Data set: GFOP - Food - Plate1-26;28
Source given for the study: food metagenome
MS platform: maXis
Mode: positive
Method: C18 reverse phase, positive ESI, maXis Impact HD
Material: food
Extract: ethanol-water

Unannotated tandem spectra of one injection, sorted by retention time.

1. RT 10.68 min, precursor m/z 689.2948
(127.1109 40)
(327.2535 82)
(349.2337 44)
(355.2843 152)
(356.2850 40)
(377.2670 88)
(378.2652 27)
(521.3806 1000)
(522.3848 349)
(523.3882 57)

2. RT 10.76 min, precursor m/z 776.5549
(127.1112 157)
(155.1405 111)
(184.0718 155)
(201.1493 21)
(327.2539 423)
(328.2547 107)
(355.2842 1000)
(356.2881 220)
(357.2875 47)
(447.2256 33)

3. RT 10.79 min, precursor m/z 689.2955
(127.1109 35)
(155.1431 30)
(327.2544 74)
(349.2347 33)
(355.2830 163)
(356.2891 32)
(377.2662 111)
(521.3810 1000)
(522.3846 261)
(523.3887 57)

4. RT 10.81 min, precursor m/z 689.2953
(127.1108 44)
(327.2549 61)
(355.2872 153)
(356.2829 89)
(377.2639 76)
(465.3946 47)
(521.3829 1000)
(522.3851 320)
(523.3912 63)
(686.4390 56)

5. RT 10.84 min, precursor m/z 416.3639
(150.0664 137)
(151.0748 1000)
(152.0781 168)
(162.0696 40)
(177.0896 60)
(191.1054 213)
(192.1063 61)
(205.1160 41)
(416.3663 245)

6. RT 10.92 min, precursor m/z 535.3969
(127.1087 77)
(141.1265 90)
(155.1418 71)
(282.2765 171)
(341.2699 205)
(355.2823 135)
(363.2475 75)
(369.3009 238)
(377.2677 81)
(535.3979 1000)

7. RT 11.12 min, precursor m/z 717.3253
(155.1411 52)
(195.0898 72)
(355.2848 155)
(377.2640 94)
(378.2695 35)
(383.3115 86)
(405.2939 65)
(549.4131 1000)
(550.4142 366)
(551.4174 69)

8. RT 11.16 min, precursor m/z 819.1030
(127.1101 88)
(155.1418 221)
(355.2835 1000)
(356.2858 218)
(357.2925 41)
(383.3130 589)
(384.3186 157)
(385.3166 46)
(601.3638 35)

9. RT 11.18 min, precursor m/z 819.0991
(127.1110 93)
(137.1282 21)
(155.1425 130)
(355.2835 1000)
(356.2864 224)
(357.2909 29)
(383.3163 454)
(384.3198 146)

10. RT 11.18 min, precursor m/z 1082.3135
(155.1421 92)
(355.2838 1000)
(356.2868 192)
(357.2919 28)
(383.3150 498)
(384.3192 147)
(385.3200 26)
(601.3597 39)
(727.4653 26)
(755.4970 31)

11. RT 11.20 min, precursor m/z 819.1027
(127.1105 96)
(155.1430 175)
(156.1464 40)
(355.2833 1000)
(356.2881 206)
(357.2943 44)
(383.3149 563)
(384.3184 152)
(385.3218 42)
(549.4142 35)

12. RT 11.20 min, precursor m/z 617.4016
(355.2867 180)
(393.9688 189)
(415.9693 154)
(455.9887 138)
(475.9912 185)
(477.9900 305)
(540.0048 759)
(549.4125 1000)
(550.4156 365)
(558.0181 300)

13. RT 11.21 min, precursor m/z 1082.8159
(127.1106 48)
(155.1438 82)
(355.2838 1000)
(356.2874 223)
(357.2914 37)
(383.3154 545)
(384.3173 140)
(601.3604 25)
(755.4963 26)
(756.4900 22)

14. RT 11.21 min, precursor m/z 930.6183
(157.1212 38)
(475.2820 37)
(533.3312 26)
(549.4163 31)
(930.6172 1000)

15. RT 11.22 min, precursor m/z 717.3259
(155.1427 53)
(355.2827 194)
(356.2880 23)
(377.2676 89)
(383.3163 90)
(405.2963 57)
(549.4126 1000)
(550.4164 300)
(551.4175 60)
(573.4911 23)

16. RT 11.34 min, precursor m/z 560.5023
(559.3834 65)
(559.4190 56)
(559.5223 347)
(560.5063 1000)

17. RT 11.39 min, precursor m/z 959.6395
(563.4225 44)
(564.4391 80)
(823.5363 35)
(895.6812 34)
(897.6979 154)
(898.6930 150)
(957.6743 43)
(959.6413 1000)

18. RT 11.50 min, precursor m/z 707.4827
(90.9771 25)
(325.2076 40)
(495.2593 27)
(551.3114 25)
(607.3779 26)
(639.4965 1000)
(640.4980 466)
(641.5010 114)

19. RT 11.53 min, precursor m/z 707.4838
(90.9756 40)
(495.2767 36)
(551.3289 49)
(607.3912 34)
(639.4960 1000)
(640.5005 661)
(641.5036 155)
(705.4678 89)

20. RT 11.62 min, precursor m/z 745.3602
(155.1429 32)
(195.0880 70)
(383.3179 234)
(384.3223 26)
(405.2977 184)
(406.2979 32)
(577.4449 1000)
(578.4494 469)
(579.4492 65)

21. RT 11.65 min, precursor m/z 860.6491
(155.1440 138)
(383.3173 1000)
(384.3189 246)
(385.3296 47)
(475.2562 26)
(630.3986 30)
(784.5421 32)

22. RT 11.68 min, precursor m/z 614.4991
(155.1425 248)
(383.3154 1000)
(384.3209 262)
(385.3230 49)
(405.2975 48)
(577.4465 191)

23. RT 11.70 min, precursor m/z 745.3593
(155.1414 26)
(195.0876 78)
(383.3150 187)
(384.3154 44)
(405.2959 111)
(406.2966 35)
(577.4437 1000)
(578.3624 32)
(578.4479 406)
(579.4545 90)

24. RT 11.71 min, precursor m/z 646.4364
(155.1437 74)
(383.3164 212)
(384.3202 47)
(405.2980 149)
(406.2990 37)
(577.4440 1000)
(578.4471 374)
(579.4485 83)

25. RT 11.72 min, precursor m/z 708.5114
(439.2028 111)
(495.2662 542)
(496.2689 189)
(551.3286 801)
(552.3309 357)
(577.4413 168)
(607.3911 838)
(608.3949 394)
(663.4537 1000)
(664.4601 368)

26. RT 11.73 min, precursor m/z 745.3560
(383.3138 272)
(551.3325 153)
(577.4444 1000)
(578.4458 217)
(579.4493 101)
(607.4012 129)
(663.4557 196)
(685.4391 262)
(686.4399 118)
(689.5667 122)

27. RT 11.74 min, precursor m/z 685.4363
(685.4362 1000)

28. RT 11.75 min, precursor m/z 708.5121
(439.2036 101)
(495.2662 663)
(496.2692 205)
(551.3283 901)
(552.3327 358)
(607.3920 1000)
(608.3951 418)
(663.4547 858)
(664.4562 444)
(665.4599 87)

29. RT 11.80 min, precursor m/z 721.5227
(495.2648 51)
(551.3299 63)
(577.4070 26)
(607.3914 62)
(608.3903 27)
(663.4534 43)
(685.4366 1000)
(686.4387 102)
(721.5220 113)

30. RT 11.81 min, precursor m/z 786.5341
(123.0916 48)
(124.0858 1000)
(125.0833 214)
(184.0717 439)
(187.0328 90)
(495.2635 49)
(551.3351 66)
(607.3835 60)
(721.5182 57)
(784.4893 202)

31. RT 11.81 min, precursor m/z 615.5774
(615.4578 27)
(615.5801 1000)

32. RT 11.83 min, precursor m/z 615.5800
(615.5796 1000)

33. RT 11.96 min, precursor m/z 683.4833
(615.4955 1000)
(616.4995 462)
(617.5002 111)

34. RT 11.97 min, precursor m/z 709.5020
(551.3273 86)
(607.4005 63)
(608.3964 37)
(641.5117 1000)
(642.5134 436)
(643.5231 98)
(663.4541 69)
(705.7946 178)
(706.1384 96)
(706.4738 51)

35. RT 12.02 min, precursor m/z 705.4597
(90.9765 56)
(551.3298 54)
(641.5105 1000)
(642.5176 256)
(690.1299 104)
(705.4606 807)

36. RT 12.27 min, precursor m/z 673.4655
(155.1429 37)
(383.3135 89)
(405.3015 84)
(411.3444 104)
(433.3267 78)
(439.3809 51)
(605.4757 1000)
(606.4780 437)
(607.4862 52)
(673.4603 42)

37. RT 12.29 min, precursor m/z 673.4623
(183.1730 60)
(383.3140 101)
(384.3194 57)
(405.2978 115)
(411.3439 55)
(605.4753 1000)
(606.4812 599)
(607.4785 119)

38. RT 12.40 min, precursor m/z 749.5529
(155.1453 55)
(327.2526 54)
(355.2839 134)
(433.2955 44)
(577.4142 215)
(578.4075 86)
(605.4386 170)
(606.4424 89)
(689.5554 43)
(749.5550 1000)

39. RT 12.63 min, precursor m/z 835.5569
(215.0159 32)
(239.2368 32)
(257.0259 640)
(258.0275 55)
(579.5361 381)
(580.5378 159)
(581.5442 50)
(601.5183 281)
(602.5235 114)
(835.5530 1000)

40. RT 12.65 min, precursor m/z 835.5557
(95.0861 32)
(239.2349 67)
(257.0260 1000)
(258.0268 88)
(579.5339 617)
(580.5383 197)
(581.5416 76)
(601.5142 298)
(602.5204 156)
(835.5540 956)
